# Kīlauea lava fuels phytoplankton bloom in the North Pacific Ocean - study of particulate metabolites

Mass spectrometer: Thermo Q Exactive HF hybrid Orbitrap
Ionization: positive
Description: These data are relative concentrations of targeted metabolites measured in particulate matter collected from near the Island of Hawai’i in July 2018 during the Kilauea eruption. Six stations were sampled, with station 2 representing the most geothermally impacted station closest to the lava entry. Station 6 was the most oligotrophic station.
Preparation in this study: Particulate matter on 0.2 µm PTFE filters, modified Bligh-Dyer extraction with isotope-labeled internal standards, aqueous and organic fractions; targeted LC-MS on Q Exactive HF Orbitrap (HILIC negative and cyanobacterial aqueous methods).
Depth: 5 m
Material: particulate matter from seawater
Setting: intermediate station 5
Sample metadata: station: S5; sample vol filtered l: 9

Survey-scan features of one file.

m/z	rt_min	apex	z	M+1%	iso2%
100.1125	1.02	1.4e6	1	4	-
268.1040	1.03	3.8e6	1	11	-
136.0618	1.03	1.1e6	1	6	-
217.1046	1.06	1.5e7	1	8	1
195.1228	1.06	2.5e6	1	8	-
137.0458	1.06	8.7e6	1	5	-
168.0516	1.06	1.2e6	1	5	-
157.0835	1.08	9.9e5	1	7	-
164.0567	1.10	2.7e6	1	6	-
174.1364	1.12	2.2e6	1	9	-
128.1311	1.12	1.3e6	1	7	-
166.0862	1.13	8.6e6	1	10	-
120.0810	1.13	6.9e6	1	9	-
285.1444	1.16	7.4e6	1	14	1
124.0414	1.17	1.1e6	-	-	-
157.0835	1.21	4.7e6	1	7	-
135.1016	1.21	1.2e6	1	6	-
95.0496	1.24	2.4e6	-	-	-
194.1176	1.29	1.8e6	1	10	-
261.1309	1.31	6.1e6	1	11	1
239.1489	1.31	3.4e6	1	9	-
256.1755	1.31	1.1e6	1	11	-
284.2068	1.31	1.0e6	1	11	-
100.0761	1.32	1.4e6	1	6	-
124.0413	1.32	9.7e5	-	-	-
194.1288	1.33	1.2e6	1	9	-
95.0496	1.50	2.8e6	-	-	-
172.9563	1.55	9.1e5	-	-	-
171.9929	1.56	1.0e6	-	-	-
95.0496	1.60	2.6e6	-	-	-
114.0916	1.62	1.1e6	1	7	-
300.2015	1.63	3.2e6	1	13	1
305.1569	1.63	3.0e6	1	14	-
283.1750	1.63	2.1e6	1	13	-
113.9639	1.63	2.4e6	-	-	-
199.9880	1.67	1.2e6	-	-	-
98.5125	1.76	1.0e6	-	-	-
130.1591	1.81	3.0e6	1	9	-
120.0238	1.81	9.2e5	-	-	-
182.9852	1.82	1.2e6	1	6	-
158.9613	1.83	1.8e6	-	-	-
191.0894	1.94	9.3e5	1	7	-
208.1160	1.94	9.1e5	1	8	-
188.0705	1.95	4.1e6	1	12	-
205.0971	1.95	4.0e6	1	11	-
120.0238	2.02	9.2e5	-	-	-
149.0234	2.06	9.8e5	1	8	-
344.2279	2.10	4.0e6	1	16	2
349.1833	2.10	1.1e6	1	16	-
327.2014	2.10	1.0e6	1	16	-
120.0238	2.13	9.1e5	-	-	-
120.0238	2.24	9.2e5	1	2	-
158.0270	2.31	1.9e6	-	-	-
216.0854	2.31	1.7e6	-	-	-
141.0005	2.31	1.2e6	-	-	-
214.0895	2.32	3.8e7	-	-	-
118.0654	2.33	2.7e6	-	-	-
95.0496	2.33	3.0e6	-	-	-
144.9822	2.36	1.1e6	-	-	-
148.1057	2.36	8.6e7	1	1	1
165.1324	2.36	1.5e7	1	4	1
149.1092	2.36	9.2e6	1	1	-
215.0929	2.36	4.2e6	-	-	-
166.1358	2.36	1.8e6	1	4	-
147.0996	2.37	6.7e6	-	-	-
164.1262	2.37	9.5e5	-	-	-
120.0238	2.37	9.5e5	-	-	-
120.0238	2.49	9.1e5	-	-	-
120.0238	2.52	9.2e5	-	-	-
120.0238	2.57	9.5e5	-	-	-
178.1338	2.60	1.0e7	1	11	-
388.2541	2.80	2.6e6	1	16	2
120.0238	2.84	9.9e5	-	-	-
120.0238	2.94	9.3e5	1	3	-
120.0238	2.98	9.3e5	-	-	-
120.0238	3.04	9.2e5	-	-	-
120.0238	3.06	9.7e5	-	-	-
120.0238	3.13	9.1e5	-	-	-
120.0238	3.18	9.0e5	-	-	-
120.0238	3.24	8.9e5	-	-	-
199.9880	3.62	1.2e6	-	-	-
432.2805	3.63	2.3e6	1	18	3
95.0496	3.67	1.5e6	-	-	-
199.9880	3.68	1.2e6	-	-	-
199.9880	3.76	1.2e6	-	-	-
95.0496	3.78	1.3e6	-	-	-
95.0496	3.81	1.2e6	-	-	-
95.0496	3.87	1.3e6	-	-	-
199.9880	3.90	1.3e6	-	-	-
95.0496	3.91	1.4e6	-	-	-
172.1331	3.92	9.6e5	1	9	-
170.1175	3.93	2.2e6	1	10	-
188.1281	3.93	1.6e6	1	9	-
95.0496	3.93	1.3e6	-	-	-
142.1227	3.93	9.0e5	1	8	-
95.0496	3.97	1.2e6	-	-	-
199.9879	4.04	1.3e6	-	-	-
476.3067	4.14	1.7e6	1	22	4
95.0496	4.21	1.2e6	-	-	-
383.1530	4.26	3.4e6	1	15	3
